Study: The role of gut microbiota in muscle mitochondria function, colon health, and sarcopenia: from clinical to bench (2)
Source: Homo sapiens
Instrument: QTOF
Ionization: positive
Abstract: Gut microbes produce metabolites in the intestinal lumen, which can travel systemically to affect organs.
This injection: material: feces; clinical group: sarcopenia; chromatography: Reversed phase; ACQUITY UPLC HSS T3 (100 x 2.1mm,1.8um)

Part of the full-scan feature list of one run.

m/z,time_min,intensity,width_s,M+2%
195.101,3.95,3.4e2,6,-
253.104,3.95,3.4e2,4,-
353.159,3.95,2.4e2,6,-
255.159,3.96,7.9e2,29,-
281.175,3.96,6.2e2,34,-
127.076,3.96,5.9e2,40,-
199.133,3.96,5.5e2,46,-
85.065,3.96,4.9e2,34,-
137.097,3.96,4.6e2,25,-
311.146,3.96,4.5e2,39,-
417.215,3.97,3.6e2,2,-
309.169,3.97,3.1e2,4,-
745.417,3.99,5.5e2,2,-
381.727,3.99,4.4e2,2,-
81.034,3.99,4.1e2,36,-
358.221,3.99,5.1e2,11,-
193.973,3.99,2.8e2,4,-
400.137,4.00,8.8e2,6,-
297.168,4.00,6.7e2,33,-
238.108,4.00,4.2e2,2,-
345.116,4.00,3.5e2,2,-
427.266,4.00,2.5e2,6,-
202.050,4.01,1.2e3,3,-
542.808,4.01,5.4e2,4,-
278.036,4.01,4.7e2,3,-
192.102,4.02,1.0e3,4,-
302.139,4.02,8.8e2,3,-
222.111,4.02,7.5e2,3,-
824.480,4.02,7.3e2,2,-
540.329,4.02,7.0e2,3,-
83.086,4.02,4.5e2,3,-
273.167,4.03,8.2e2,6,-
67.054,4.03,4.4e2,5,-
288.180,4.03,3.3e2,4,-
300.123,4.03,3.1e2,3,-
586.833,4.03,2.7e2,2,-
195.062,4.04,8.7e2,3,-
334.165,4.04,8.3e2,3,-
347.106,4.04,1.1e3,3,-
325.125,4.04,5.5e2,3,-
593.296,4.04,3.6e2,4,-
446.311,4.05,9.5e2,4,-
415.136,4.05,3.6e2,2,-
100.077,4.05,3.3e2,3,-
784.487,4.06,8.5e2,2,-
564.821,4.06,6.8e2,4,-
401.262,4.06,4.6e2,2,-
623.304,4.06,3.5e2,5,-
222.076,4.07,1.6e3,3,-
349.118,4.07,1.1e3,3,-
291.113,4.07,1.1e3,4,-
562.343,4.07,1.1e3,4,-
244.028,4.07,7.8e2,3,-
333.123,4.07,7.0e2,3,-
263.121,4.07,5.7e2,3,-
134.060,4.07,5.0e2,4,-
361.118,4.07,4.7e2,2,-
208.060,4.07,4.3e2,3,-
158.061,4.07,4.3e2,3,-
162.054,4.07,4.0e2,2,-
365.113,4.07,3.4e2,3,-
132.044,4.07,2.7e2,2,-
176.070,4.08,7.7e2,4,-
275.118,4.08,6.7e2,4,-
118.066,4.08,5.7e2,3,-
206.080,4.08,5.4e2,2,-
124.076,4.08,4.6e2,22,-
351.134,4.08,3.0e2,2,-
363.177,4.08,2.8e2,4,-
307.108,4.08,5.3e2,2,-
327.173,4.08,3.5e2,4,-
375.129,4.09,6.1e2,5,-
77.039,4.09,5.1e2,11,-
91.055,4.09,4.8e2,43,-
164.070,4.10,1.6e3,5,-
136.076,4.10,6.4e2,4,-
343.166,4.10,3.5e2,2,-
475.290,4.11,8.5e2,5,-
227.113,4.11,7.0e2,2,-
285.132,4.11,3.6e2,3,-
584.356,4.12,1.4e3,4,-
586.834,4.12,1.1e3,4,-
109.101,4.12,9.6e2,3,-
246.065,4.12,4.8e2,2,-
141.023,4.12,3.9e2,2,-
589.310,4.12,3.3e2,4,-
338.179,4.13,6.0e2,5,-
303.134,4.13,3.0e2,4,-
360.160,4.13,6.9e2,5,-
828.512,4.13,5.1e2,2,-
423.275,4.13,5.1e2,2,-
323.146,4.13,2.5e2,2,-
293.136,4.14,7.4e2,28,-
263.126,4.14,4.7e2,15,-
351.189,4.14,2.6e2,3,-
505.292,4.16,7.3e2,3,-
313.162,4.16,2.9e2,4,-
141.040,4.16,2.7e2,6,-
611.325,4.17,5.5e2,3,-
262.981,4.17,4.6e2,15,-
